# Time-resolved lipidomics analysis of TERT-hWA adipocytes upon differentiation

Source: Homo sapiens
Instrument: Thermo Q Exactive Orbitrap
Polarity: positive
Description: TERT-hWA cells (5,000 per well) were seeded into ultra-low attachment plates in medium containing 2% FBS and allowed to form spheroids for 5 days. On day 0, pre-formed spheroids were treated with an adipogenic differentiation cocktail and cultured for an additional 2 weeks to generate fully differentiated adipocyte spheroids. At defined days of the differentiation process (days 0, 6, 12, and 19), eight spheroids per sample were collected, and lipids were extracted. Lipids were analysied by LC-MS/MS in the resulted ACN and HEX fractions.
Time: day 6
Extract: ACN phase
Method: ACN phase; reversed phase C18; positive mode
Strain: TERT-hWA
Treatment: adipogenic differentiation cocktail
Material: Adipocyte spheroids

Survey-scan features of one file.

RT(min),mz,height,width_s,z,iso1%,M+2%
30.73,524.3958,5.2e4,21,-,-,-
30.73,257.2114,5.1e4,19,-,-,-
30.77,274.1650,1.5e5,617,-,-,-
30.77,330.1700,8.8e4,649,-,-,-
30.77,592.8212,4.7e4,19,-,-,-
30.82,341.0938,8.1e4,450,-,-,-
30.82,297.2054,5.4e4,24,-,-,-
30.86,309.2838,6.7e4,239,-,-,-
30.86,803.5434,4.7e4,24,-,-,-
30.90,310.2003,5.9e4,48,-,-,-
30.90,665.4613,5.8e4,27,-,-,-
30.95,399.2001,8.1e4,742,-,-,-
30.95,418.2439,5.4e4,16,-,-,-
30.95,405.2637,5.3e4,16,-,-,-
30.95,493.8944,5.1e4,32,-,-,-
30.99,344.2278,1.2e5,982,-,-,-
30.99,260.1940,8.7e4,737,-,-,-
30.99,265.1049,7.8e4,633,-,-,-
30.99,439.8722,7.3e4,162,-,-,-
30.99,362.2271,6.1e4,42,-,-,-
30.99,606.7879,5.1e4,27,-,-,-
30.99,777.8130,5.1e4,58,-,-,-
31.04,309.2274,1.2e5,790,-,-,-
31.04,311.1843,9.0e4,753,-,-,-
31.04,326.2542,6.8e4,101,-,-,-
31.04,588.5529,6.5e4,72,-,-,-
31.04,311.2945,4.9e4,29,-,-,-
31.04,638.6566,4.8e4,11,-,-,-
31.08,429.2615,1.4e5,878,-,-,-
31.08,293.1362,8.6e4,713,-,-,-
31.08,341.2671,5.1e4,58,-,-,-
31.12,394.3013,1.0e5,302,-,-,-
31.12,409.3725,9.6e4,769,-,-,-
31.12,495.8343,7.0e4,204,-,-,-
31.12,359.2056,5.4e4,16,-,-,-
31.12,286.1651,4.7e4,45,-,-,-
31.21,260.1859,1.5e5,758,-,-,-
31.21,334.2950,6.2e4,34,-,-,-
31.21,357.2034,5.2e4,16,-,-,-
31.21,290.2773,5.0e4,29,-,-,-
31.21,410.9400,4.4e4,21,-,-,-
31.26,281.2476,1.3e5,923,-,-,-
31.26,251.1263,1.3e5,713,-,-,-
31.26,286.2380,8.4e4,1193,-,-,-
31.26,346.2226,7.7e4,1750,-,-,-
31.26,538.1458,6.9e4,143,-,-,-
31.26,381.3411,6.6e4,307,-,-,-
31.26,752.7915,5.9e4,45,-,-,-
31.26,281.2106,5.0e4,19,-,-,-
31.26,538.8006,4.7e4,29,-,-,-
31.26,330.1913,4.6e4,27,-,-,-
31.30,341.9300,8.3e4,439,-,-,-
31.30,468.8153,6.8e4,77,-,-,-
31.30,344.0349,5.0e4,27,-,-,-
31.35,513.4197,8.9e4,777,-,-,-
31.35,455.3138,7.5e4,801,-,-,-
31.35,330.2640,5.5e4,58,-,-,-
31.35,555.1769,5.4e4,66,-,-,-
31.35,334.3317,5.4e4,24,-,-,-
31.35,369.2974,4.9e4,13,-,-,-
31.39,301.9883,6.8e4,338,-,-,-
31.39,353.2300,6.0e4,77,-,-,-
31.39,493.8945,5.9e4,45,-,-,-
31.39,287.1474,5.9e4,24,-,-,-
31.43,602.8505,1.1e5,273,-,-,-
31.43,383.1687,1.0e5,601,-,-,-
31.43,295.1899,7.1e4,622,-,-,-
31.43,300.1810,6.7e4,109,-,-,-
31.43,416.3741,4.7e4,19,-,-,-
31.48,305.2454,7.1e4,133,-,-,-
31.48,659.5135,5.2e4,35,-,-,-
31.52,323.1468,1.4e5,822,-,-,-
31.52,295.1518,1.2e5,798,-,-,-
31.52,309.1312,1.0e5,705,-,-,-
31.52,557.4459,8.3e4,809,-,-,-
31.52,306.2425,6.2e4,50,-,-,-
31.52,307.1519,6.1e4,50,-,-,-
31.52,339.1782,6.1e4,101,-,-,-
31.52,311.2947,5.9e4,13,-,-,-
31.52,284.3313,5.4e4,40,-,-,-
31.57,498.4005,6.7e4,333,-,-,-
31.57,283.1754,6.7e4,268,-,-,-
31.57,374.0634,5.7e4,35,-,-,-
31.57,429.3194,5.1e4,24,-,-,-
31.57,380.2282,5.1e4,37,-,-,-
31.61,297.2791,8.1e4,423,-,-,-
31.61,672.5262,6.0e4,80,-,-,-
31.61,468.8156,5.5e4,29,-,-,-
31.61,402.3582,5.3e4,56,-,-,-
31.61,291.1567,5.3e4,101,-,-,-
31.61,470.8124,5.3e4,61,-,-,-
31.66,567.3217,1.4e5,955,-,-,-
31.66,646.4596,5.9e4,64,-,-,-
31.66,305.1721,5.8e4,90,-,-,-
31.66,964.7854,5.6e4,27,-,-,-
31.66,560.5215,5.6e4,133,-,-,-
31.66,371.1011,4.8e4,27,-,-,-
31.70,385.1840,1.2e5,692,-,-,-
31.70,273.1389,6.3e4,85,-,-,-
31.70,531.4776,6.1e4,48,-,-,-
31.70,601.4715,5.2e4,40,-,-,-
31.74,385.2353,1.1e5,963,-,-,-
31.74,272.2587,7.1e4,69,-,-,-
31.74,276.1446,6.7e4,66,-,-,-
31.74,363.3107,5.1e4,19,-,-,-
31.79,283.1155,1.1e5,612,-,-,-
31.83,613.1833,6.2e4,50,-,-,-
31.83,346.0319,6.1e4,82,-,-,-
31.83,585.4766,5.1e4,29,-,-,-
31.83,336.2381,4.9e4,21,-,-,-
31.83,286.2742,4.8e4,24,-,-,-
31.88,284.9935,1.5e5,652,-,-,-
31.88,327.1784,1.2e5,716,-,-,-
31.97,317.1360,9.2e4,880,-,-,-
31.97,684.8039,8.5e4,159,-,-,-
31.97,480.1584,8.0e4,928,-,-,-
31.97,298.2458,6.7e4,225,-,-,-
31.97,307.3040,4.8e4,11,-,-,-
32.01,286.9075,1.1e5,299,-,-,-
32.01,478.9271,6.2e4,80,-,-,-
32.01,463.1314,5.8e4,32,-,-,-
32.01,332.8970,5.6e4,24,-,-,-
32.05,480.8412,1.4e5,323,-,-,-
32.05,325.1993,9.2e4,713,-,-,-
32.05,353.1574,8.1e4,692,-,-,-
32.05,357.9193,6.5e4,35,-,-,-
32.05,568.3250,6.1e4,58,-,-,-
32.05,352.2339,6.0e4,111,-,-,-
32.05,328.2483,5.9e4,42,-,-,-
32.10,391.1075,1.4e5,848,-,-,-
32.10,311.2560,1.4e5,1241,-,-,-
32.10,534.8632,1.2e5,434,-,-,-
32.10,308.9404,1.1e5,392,-,-,-
32.10,333.3000,1.1e5,1016,-,-,-
32.10,818.7812,7.4e4,101,-,-,-
32.10,310.2004,6.1e4,50,-,-,-
32.10,258.2068,5.5e4,88,-,-,-
32.10,341.2669,5.4e4,32,-,-,-
32.10,536.8032,5.3e4,32,-,-,-
32.10,322.2955,5.1e4,61,-,-,-
32.10,263.1636,4.9e4,21,-,-,-
32.14,306.9434,1.3e5,381,-,-,-
32.14,252.1889,1.1e5,896,-,-,-
32.14,335.1747,8.9e4,974,-,-,-
32.14,285.1692,7.7e4,758,-,-,-
32.14,803.5439,6.8e4,27,-,-,-
32.14,377.2689,6.3e4,21,-,-,-
32.14,421.8888,6.0e4,32,-,-,-
32.14,468.8726,6.0e4,35,-,-,-
32.14,391.3109,5.0e4,21,-,-,-
32.19,352.9833,9.9e4,790,-,-,-
32.19,641.8382,9.4e4,223,-,-,-
32.19,425.9068,6.4e4,29,-,-,-
32.19,495.8343,6.2e4,53,-,-,-
32.19,344.2066,5.9e4,27,-,-,-
32.19,665.4610,5.9e4,61,-,-,-
32.19,628.1937,5.7e4,21,-,-,-
32.19,626.2125,5.7e4,27,-,-,-
32.19,832.2414,5.5e4,21,-,-,-
32.19,456.8473,4.8e4,27,-,-,-
32.19,601.4719,4.7e4,27,-,-,-
32.19,439.2308,4.4e4,21,-,-,-
32.28,682.8069,1.3e5,188,-,-,-
32.28,253.1419,1.2e5,644,-,-,-
32.28,316.2120,5.7e4,48,-,-,-
32.28,468.8152,5.7e4,16,-,-,-
32.32,267.1579,1.3e5,779,-,-,-
32.32,420.9686,1.2e5,260,-,-,-
32.32,297.1687,1.0e5,668,-,-,-
32.32,283.2260,8.7e4,907,-,-,-
32.32,279.1209,7.4e4,915,-,-,-
32.32,563.3705,7.3e4,50,-,-,-
32.32,441.2105,6.8e4,262,-,-,-
32.32,531.4777,5.2e4,11,-,-,-
32.32,585.4772,5.0e4,21,-,-,-
32.36,774.2737,6.0e4,56,-,-,-
32.36,886.7680,6.0e4,27,-,-,-
32.36,348.2020,5.8e4,45,-,-,-
32.36,478.9271,5.7e4,16,-,-,-
32.41,644.4952,1.1e5,816,-,-,-
32.41,453.3984,9.3e4,822,-,-,-
32.41,301.1635,6.9e4,381,-,-,-
32.41,392.2287,6.6e4,19,-,-,-
32.41,456.2301,6.5e4,50,-,-,-
32.41,300.1134,5.4e4,32,-,-,-
32.41,344.1857,4.9e4,24,-,-,-
32.41,301.9883,4.8e4,11,-,-,-
32.45,614.8193,1.5e5,210,-,-,-
32.45,616.8163,1.0e5,239,-,-,-
32.45,588.5530,5.6e4,32,-,-,-
32.50,505.8635,1.4e5,246,-,-,-
32.50,709.8256,9.6e4,151,-,-,-
32.50,750.7942,9.5e4,223,-,-,-
32.54,262.0506,1.4e5,357,-,-,-
32.54,397.1839,8.7e4,758,-,-,-
32.58,1032.7721,1.5e5,19,-,-,-
32.58,680.8667,1.4e5,50,-,-,-
32.58,748.8546,1.3e5,16,-,-,-
32.58,762.8205,1.2e5,21,-,-,-
32.58,277.9104,1.2e5,21,-,-,-
